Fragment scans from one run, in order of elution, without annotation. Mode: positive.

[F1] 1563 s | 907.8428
mz | 307.3105 | 308.2944 | 325.3210 | 589.5668
rel_int | 40 | 100 | 44 | 30

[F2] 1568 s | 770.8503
mz | 90.9771 | 158.9641 | 226.9512 | 362.9276
rel_int | 23 | 33 | 100 | 11

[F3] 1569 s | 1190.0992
mz | 92.1119 | 307.3105 | 308.2948 | 325.3214 | 589.5659
rel_int | 5 | 39 | 100 | 34 | 35

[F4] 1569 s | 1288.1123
mz | 687.5782 | 705.5912 | 828.7953 | 829.8998 | 987.8450 | 1288.1084
rel_int | 16 | 55 | 4 | 3 | 24 | 100

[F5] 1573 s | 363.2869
mz | 90.9772 | 158.9640 | 363.2866
rel_int | 100 | 44 | 61

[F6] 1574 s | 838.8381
mz | 90.9772 | 158.9640 | 226.9514 | 294.9385 | 362.9268 | 430.9130 | 838.8436
rel_int | 19 | 29 | 100 | 9 | 20 | 7 | 7

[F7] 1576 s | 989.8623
mz | 689.5947 | 705.5897 | 989.8603
rel_int | 29 | 58 | 100

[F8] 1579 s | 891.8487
mz | 307.3107 | 308.2947 | 309.3259 | 310.3103 | 325.3212 | 327.3369 | 589.5668 | 591.5822
rel_int | 38 | 100 | 6 | 17 | 42 | 8 | 17 | 7

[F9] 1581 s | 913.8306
mz | 613.5634 | 629.5586 | 913.8304
rel_int | 20 | 69 | 100

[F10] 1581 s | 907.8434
mz | 307.3105 | 308.2946 | 325.3209 | 589.5665
rel_int | 38 | 100 | 42 | 29

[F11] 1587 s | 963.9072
mz | 100.1126 | 364.3569 | 381.3836 | 645.6295 | 662.5417 | 663.5410
rel_int | 33 | 25 | 100 | 74 | 7 | 10

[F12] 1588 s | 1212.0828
mz | 75.8949 | 80.0632 | 90.9770 | 92.1117 | 108.0500 | 175.8746 | 226.9503 | 359.3483 | 629.5612 | 630.5623 | 790.9665 | 911.8182 | 912.8149 | 921.4528 | 1061.4287
rel_int | 10 | 9 | 15 | 17 | 9 | 11 | 11 | 10 | 86 | 100 | 12 | 13 | 54 | 12 | 13

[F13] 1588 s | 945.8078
mz | 90.9776 | 158.9640 | 168.0608 | 226.9512 | 253.9063 | 265.9627 | 340.1619 | 381.3822 | 429.9719 | 471.4559 | 645.5414 | 661.5342 | 945.8091
rel_int | 2 | 3 | 3 | 6 | 3 | 5 | 3 | 4 | 3 | 3 | 19 | 10 | 100

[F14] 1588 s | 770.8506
mz | 90.9773 | 158.9639 | 226.9513 | 362.9281
rel_int | 22 | 36 | 100 | 10

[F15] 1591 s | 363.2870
mz | 90.9772 | 158.9640 | 226.9512 | 321.2393 | 363.2868
rel_int | 100 | 46 | 6 | 4 | 57

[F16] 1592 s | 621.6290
mz | 100.1123 | 309.3263 | 310.3102 | 327.3362 | 337.3568 | 338.3413 | 355.3676
rel_int | 5 | 26 | 96 | 16 | 27 | 100 | 20

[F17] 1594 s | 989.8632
mz | 365.3023 | 647.5557 | 689.5941 | 705.5906 | 989.8605
rel_int | 10 | 9 | 41 | 63 | 100

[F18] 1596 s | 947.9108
mz | 100.1126 | 117.1385 | 364.3557 | 381.3837 | 383.3998 | 645.6299 | 647.6453
rel_int | 44 | 4 | 25 | 100 | 30 | 52 | 32

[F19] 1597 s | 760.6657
mz | 80.9487 | 86.0970 | 90.9775 | 92.1041 | 158.9641 | 167.0547 | 184.0733 | 216.9228 | 226.9513 | 299.0611 | 352.8956 | 384.3257 | 401.3539 | 570.4271
rel_int | 6 | 5 | 17 | 7 | 15 | 5 | 100 | 37 | 67 | 13 | 6 | 24 | 16 | 5

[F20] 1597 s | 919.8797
mz | 90.9773 | 92.1112 | 158.9639 | 200.9524 | 226.9512 | 307.3100 | 308.2943 | 310.3127 | 325.3199 | 335.3421 | 336.3249 | 337.3571 | 338.3413 | 355.3678 | 381.3838 | 619.6146
rel_int | 7 | 4 | 5 | 5 | 7 | 38 | 100 | 5 | 32 | 4 | 6 | 39 | 80 | 32 | 14 | 34

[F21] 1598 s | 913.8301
mz | 613.5630 | 629.5590 | 913.8298
rel_int | 29 | 63 | 100

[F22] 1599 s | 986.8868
mz | 91.0581 | 105.0700 | 117.9118 | 131.0852 | 156.8396 | 178.2116 | 241.0915 | 306.9873 | 361.0240 | 384.3275 | 385.3276 | 386.3325 | 394.8213 | 401.3512 | 402.3529 | 403.3574 | 408.1337 | 480.0191 | 560.4597 | 685.6226 | 686.6235 | 986.8906
rel_int | 5 | 5 | 5 | 4 | 4 | 4 | 6 | 8 | 6 | 17 | 24 | 18 | 4 | 5 | 20 | 9 | 5 | 5 | 5 | 30 | 55 | 100

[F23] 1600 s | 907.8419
mz | 247.2414 | 265.2521 | 307.3105 | 308.2945 | 325.3210 | 589.5663
rel_int | 5 | 6 | 42 | 100 | 41 | 31

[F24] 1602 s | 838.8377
mz | 90.9772 | 158.9642 | 226.9513 | 294.9379 | 362.9259 | 430.9143
rel_int | 15 | 29 | 100 | 6 | 18 | 7

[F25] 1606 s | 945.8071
mz | 90.9772 | 197.9735 | 645.5455 | 661.5351 | 945.8103
rel_int | 5 | 3 | 19 | 17 | 100

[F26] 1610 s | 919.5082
mz | 78.9233 | 90.9773 | 144.9503 | 158.9641 | 211.7992 | 226.9512 | 307.3106 | 308.2949 | 325.3209 | 335.3430 | 336.3256 | 337.3617 | 338.3412 | 353.3509 | 355.3676 | 381.3821 | 404.9568 | 508.6861 | 617.5956 | 619.6126 | 647.5471 | 836.3984
rel_int | 5 | 86 | 5 | 89 | 6 | 64 | 31 | 100 | 36 | 8 | 26 | 19 | 62 | 7 | 26 | 12 | 7 | 7 | 8 | 22 | 6 | 6

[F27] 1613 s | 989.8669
mz | 365.3026 | 647.5588 | 689.5943 | 705.5908 | 989.8606
rel_int | 32 | 33 | 35 | 49 | 100

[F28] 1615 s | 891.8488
mz | 307.3108 | 308.2946 | 309.3270 | 310.3103 | 325.3213 | 327.3359 | 589.5662 | 591.5826
rel_int | 40 | 100 | 11 | 27 | 39 | 9 | 17 | 8

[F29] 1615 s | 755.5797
mz | 175.1664 | 240.0487 | 297.2562 | 301.1410 | 305.8135 | 312.7107 | 365.3027 | 413.2661 | 528.7103 | 613.8303 | 737.4224
rel_int | 5 | 5 | 5 | 19 | 5 | 4 | 56 | 100 | 6 | 6 | 6

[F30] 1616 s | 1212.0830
mz | 76.0302 | 88.0236 | 198.9006 | 375.1125 | 420.6618 | 611.5447 | 629.5576 | 836.3998 | 888.7641 | 911.8066 | 917.6610 | 1212.0804
rel_int | 3 | 3 | 3 | 4 | 4 | 17 | 53 | 5 | 4 | 16 | 5 | 100

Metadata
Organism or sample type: Homo sapiens
Mass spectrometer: Exactive (Thermo Scientific)
This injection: extract: chloroform/methanol; strain: HepG2; material: hepatoma cells; treatment: untreated control
Dataset: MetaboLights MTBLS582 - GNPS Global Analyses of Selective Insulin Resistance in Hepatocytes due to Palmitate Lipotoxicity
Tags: Homo sapiens
